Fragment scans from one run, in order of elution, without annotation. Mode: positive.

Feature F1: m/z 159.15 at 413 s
other peaks: m/z 99.980 113.113 116.864 127.085 141.917
main peaks: m/z 113.895 114.839 117.865 138.114 140.989

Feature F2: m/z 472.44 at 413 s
other peaks: m/z 254.233 326.872 344.150 363.283 382.378 399.281 412.097 432.229 442.458 454.928 456.226 458.520 460.366 465.042
main peaks: m/z 341.151 357.173 365.284 412.653 418.828 427.256 427.804 454.325 463.566

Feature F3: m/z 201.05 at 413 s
other peaks: m/z 81.054 83.954 88.071 94.952 100.929 108.926 110.991 141.898 148.996 155.013 156.046 184.022 191.923
main peaks: m/z 82.961 114.077 125.028 128.969 158.891 159.967 180.036 182.990

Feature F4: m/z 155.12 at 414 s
other peaks: m/z 94.973 111.065 111.963 126.974 138.115
main peaks: m/z 72.919 108.934 112.946 113.843 123.033 136.928

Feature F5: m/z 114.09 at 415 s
other peaks: m/z 67.939 71.051
main peaks: m/z 68.880 72.918 78.917 95.933 97.067

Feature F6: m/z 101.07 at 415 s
other peaks: m/z 71.910
main peaks: m/z 72.890 73.893 82.937 84.022

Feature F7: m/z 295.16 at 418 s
other peaks: m/z 276.960
main peaks: m/z 135.933 249.161 278.081

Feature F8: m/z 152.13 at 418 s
other peaks: m/z 89.028 109.020 124.024 124.879 140.071
main peaks: m/z 90.041 111.046 130.837 133.915 134.995

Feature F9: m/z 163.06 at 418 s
other peaks: m/z 90.946 107.087 120.095 138.920 145.039
main peaks: m/z 120.913 121.877

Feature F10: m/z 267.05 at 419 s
other peaks: m/z 99.038 111.024 111.967 118.874 136.962 150.863 166.033 190.037 232.969 239.116 248.109
main peaks: m/z 117.084 129.091 149.098 154.988 167.056 177.176 198.016 199.049 211.009 220.817 224.991 226.194 231.161 240.237 249.161 258.260 261.125

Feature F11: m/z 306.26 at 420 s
other peaks: m/z 144.969 245.040 252.887 287.935
main peaks: m/z 204.977 288.956

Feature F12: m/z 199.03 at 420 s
other peaks: m/z 139.054
main peaks: m/z 66.898 68.937 72.076 78.908 80.963 82.997 84.017 85.087 85.914 92.939 94.947 96.062 96.980 97.971 99.982 106.977 109.039 110.964 113.993 121.036 124.954 128.071 135.006 156.082 157.089 157.901 181.107

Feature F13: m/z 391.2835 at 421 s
other peaks: m/z 167.941 261.768 307.908
main peaks: m/z 148.971 150.012 167.024 279.048 279.989

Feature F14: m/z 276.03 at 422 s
other peaks: m/z 107.080 120.146 142.116 165.005 170.048 194.138 200.051 204.202 223.035 233.979 244.167 246.928 248.158
main peaks: m/z 173.211 204.778 229.996 231.277 233.207 234.886 240.117 240.887 258.036 258.978

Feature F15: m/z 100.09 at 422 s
other peaks: m/z 82.111
main peaks: m/z 57.957 59.070 71.050 72.022 73.038 82.937

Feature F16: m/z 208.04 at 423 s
other peaks: m/z 164.980 166.197 186.952 189.165
main peaks: m/z 149.052 152.082 162.983 166.936 184.957 190.187 190.887

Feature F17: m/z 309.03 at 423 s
other peaks: m/z 179.865 187.237 265.285 271.057 272.724 285.815 293.013 302.132
main peaks: m/z 238.245 251.270 262.958 267.890 290.250 291.211 302.864

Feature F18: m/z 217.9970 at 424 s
other peaks: m/z 81.987 88.117 147.154 156.977 166.138 173.141 194.860 199.026
main peaks: m/z 86.111 110.877 154.994 175.903 176.901 200.060 201.028 205.951

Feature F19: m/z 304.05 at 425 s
other peaks: m/z 161.866 171.123 176.087 191.128 204.169 215.107 216.093 248.036 250.996 255.126 262.112 295.754
main peaks: m/z 262.835 269.105 277.281 280.777 285.253 286.216 286.946

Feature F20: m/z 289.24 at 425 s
other peaks: m/z 116.145 170.969 187.029 188.872 200.944 204.118 234.775 253.084 261.049 283.700
main peaks: m/z 118.073 129.090 145.121 157.140 157.897 224.220 233.295 242.949 247.885 262.001 266.255 271.053 272.294 279.978

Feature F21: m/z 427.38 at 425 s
other peaks: m/z 141.008 149.191 343.210 360.767 362.948 364.034 366.807 408.783 409.290 416.315 417.747
main peaks: m/z 129.008 166.121 268.988 286.999 390.853

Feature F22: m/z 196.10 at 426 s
other peaks: m/z 83.957 95.078 126.101 136.057 137.079 138.141 139.080 151.178 175.197 176.086 183.919
main peaks: m/z 133.014 150.013 151.965 154.078 154.990 161.076 168.143 178.185 179.057 187.117

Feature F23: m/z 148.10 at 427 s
other peaks: m/z 92.917
main peaks: m/z 68.914 95.041 101.946 103.909 105.099 120.140 130.112 137.959

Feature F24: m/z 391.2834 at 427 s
other peaks: m/z 168.903 196.170 205.208 215.038 294.263 308.954
main peaks: m/z 148.853 149.958 150.908 166.998 168.050 211.208 213.074 279.023 280.236 280.866 303.991 332.869 336.099 347.089 348.131 350.161 357.084 371.090 375.007 378.075 384.842 385.384

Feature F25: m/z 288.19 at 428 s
main peaks: m/z 129.023 132.110 156.958 270.060

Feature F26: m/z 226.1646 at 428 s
other peaks: m/z 170.081 219.986
main peaks: m/z 184.969 207.990 209.060

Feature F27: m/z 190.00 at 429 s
other peaks: m/z 130.123 144.063 162.055 164.952 166.940 174.019
main peaks: m/z 144.959 148.886 172.011 173.028 180.968

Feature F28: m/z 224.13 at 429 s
other peaks: m/z 123.046 152.112 164.049 179.925 192.132 195.977 205.183 209.093 211.918
main peaks: m/z 93.020 164.924 177.100 177.993 179.062 206.023 207.034

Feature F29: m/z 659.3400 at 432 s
other peaks: m/z 313.004 351.177 381.839 440.237 512.235 526.839 530.658 556.157 571.004 600.015 623.105 642.456
main peaks: m/z 507.184 525.184 528.561 535.040 542.212 553.356 558.674 570.310 572.767 612.739 641.356

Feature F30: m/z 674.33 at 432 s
other peaks: m/z 411.136 428.097 483.457 656.361
main peaks: m/z 258.917 279.834 375.137 399.290 408.916 442.099 445.271 453.950 480.318 481.112 500.368 512.659 514.391 552.254 560.755 594.310 608.704 627.425 628.998 631.067 639.410 651.301 657.168 665.816

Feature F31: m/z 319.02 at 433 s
other peaks: m/z 170.964 180.028 187.906 214.120 217.123 234.034 265.047 270.131 272.713 283.955
main peaks: m/z 127.031 181.123 201.013 213.158 221.202 235.120 259.174 275.263 277.973 281.098 300.334 301.129 301.996 310.239

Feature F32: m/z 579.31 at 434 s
main peaks: m/z 213.135 331.115 333.387 366.114 367.139 375.202 387.827 404.905 413.448 414.076 430.987 432.805 433.476 448.404 449.736 456.845 464.196 518.871 527.228 533.120 543.125 547.394 547.984 558.002 560.310 561.157 561.868 570.944

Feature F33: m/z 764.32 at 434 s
other peaks: m/z 607.422 687.033 747.425
main peaks: m/z 294.915 297.278 304.146 305.311 403.330 415.452 424.126 428.975 447.121 517.444 550.381 560.055 561.242 599.299 609.169 637.600 638.376 675.066 708.675 721.810 729.113 746.818 748.717 755.221 755.965

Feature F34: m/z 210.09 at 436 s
other peaks: m/z 150.035 167.999 173.812 180.170 181.060 191.947 194.008
main peaks: m/z 168.892 182.035 193.000

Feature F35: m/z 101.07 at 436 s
other peaks: m/z 68.086
main peaks: m/z 73.011 73.919 83.017

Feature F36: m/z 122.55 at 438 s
other peaks: m/z 100.917
main peaks: m/z 80.921 93.057 94.049 94.945 101.996 103.969 104.911

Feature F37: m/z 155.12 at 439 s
other peaks: m/z 97.992 123.057 133.837
main peaks: m/z 72.918 94.998 108.886 110.913 111.995 112.938 126.974 136.949

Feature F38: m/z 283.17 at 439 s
other peaks: m/z 210.980 221.059
main peaks: m/z 88.890 132.951 177.011 195.042 239.078 265.242

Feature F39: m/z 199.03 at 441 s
main peaks: m/z 71.980 78.934 80.929 82.924 86.054 92.973 94.966 95.913 96.916 98.078 99.981 106.994 109.013 110.008 110.989 113.965 120.938 123.027 125.007 128.007 135.057 138.990 156.100 157.869 161.021 163.034 180.113 181.006

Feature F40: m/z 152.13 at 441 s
other peaks: m/z 124.037 124.871
main peaks: m/z 90.067 107.921 109.018 110.007 110.911 134.058 134.940

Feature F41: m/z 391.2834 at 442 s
other peaks: m/z 261.843 356.081 375.134
main peaks: m/z 148.956 149.967 166.893 168.055 278.994 279.991 374.148

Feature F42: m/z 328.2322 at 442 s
other peaks: m/z 102.903 185.196 187.225 232.921 265.160 304.680 319.908 321.946
main peaks: m/z 120.068 182.076 283.049 284.079 311.146

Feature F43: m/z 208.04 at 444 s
other peaks: m/z 106.923 119.920 120.989 131.130 134.068 135.004 147.962 150.130 165.959 171.071 179.173 191.040 199.028
main peaks: m/z 149.069 151.139 152.087 163.029 165.060 166.922 180.024 184.947 190.065

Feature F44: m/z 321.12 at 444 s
other peaks: m/z 105.111 157.033 161.196 209.217 220.788 222.131 228.033 233.034 283.088 289.083 303.920
main peaks: m/z 107.058 147.980 148.974 149.926 172.186 212.982 254.198 261.028 274.928 277.017 279.101 279.854 285.045 285.717 301.289 303.169 308.798

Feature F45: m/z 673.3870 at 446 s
other peaks: m/z 365.362 410.240 435.059 495.653 570.586 588.290 604.788 638.366
main peaks: m/z 341.247 382.295 400.243 404.385 429.301 470.387 497.276 506.195 515.270 519.217 523.136 532.569 541.366 549.395 574.500 626.914 641.016 655.320 656.287 665.132

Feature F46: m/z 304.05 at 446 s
other peaks: m/z 146.082 172.130 214.198 268.032 275.281 295.187
main peaks: m/z 248.057 262.832 280.691 285.095 286.189 286.993 295.888

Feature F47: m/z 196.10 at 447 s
other peaks: m/z 80.968 83.978 90.126 97.019 97.967 108.119 134.124 135.124 138.040 140.088 149.033 152.079 152.901 163.969
main peaks: m/z 89.004 133.024 149.945 151.123 153.977 154.880 160.925 167.846 175.190 178.104 178.967

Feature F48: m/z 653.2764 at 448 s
other peaks: m/z 263.148 272.118 410.319 452.228 458.031 472.171 491.982 506.057 539.088 562.947 583.242 634.726
main peaks: m/z 302.284 334.044 463.273 538.313 546.195 553.378 564.153 598.816 603.364 635.334

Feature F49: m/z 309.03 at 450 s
other peaks: m/z 201.110 219.081 265.256 267.086 272.321 285.290 288.063 292.241 299.113 299.980
main peaks: m/z 210.212 238.163 249.103 263.061 267.933 272.861 277.060 285.799 290.040 290.963 301.232

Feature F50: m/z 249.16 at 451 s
other peaks: m/z 175.068 176.197 184.047 190.167 190.982 204.138 208.115 213.128 217.176 227.189 228.179
main peaks: m/z 160.089 164.058 192.948 203.010 206.952 221.909 224.763 230.954 231.969

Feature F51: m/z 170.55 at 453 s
other peaks: m/z 124.164 153.037
main peaks: m/z 71.881 88.910 151.960

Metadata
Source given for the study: sea water
Acquired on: TSQ Vantage (Thermo Scientific)
Setting: coastal bay, surface water
Material: surface seawater
Method: reverse phase LC, TSQ Vantage SRM, ESI
Title: MetaboLights MTBLS293 - GNPS Metabolites from surface seawater collected in Narragansett Bay
Accession: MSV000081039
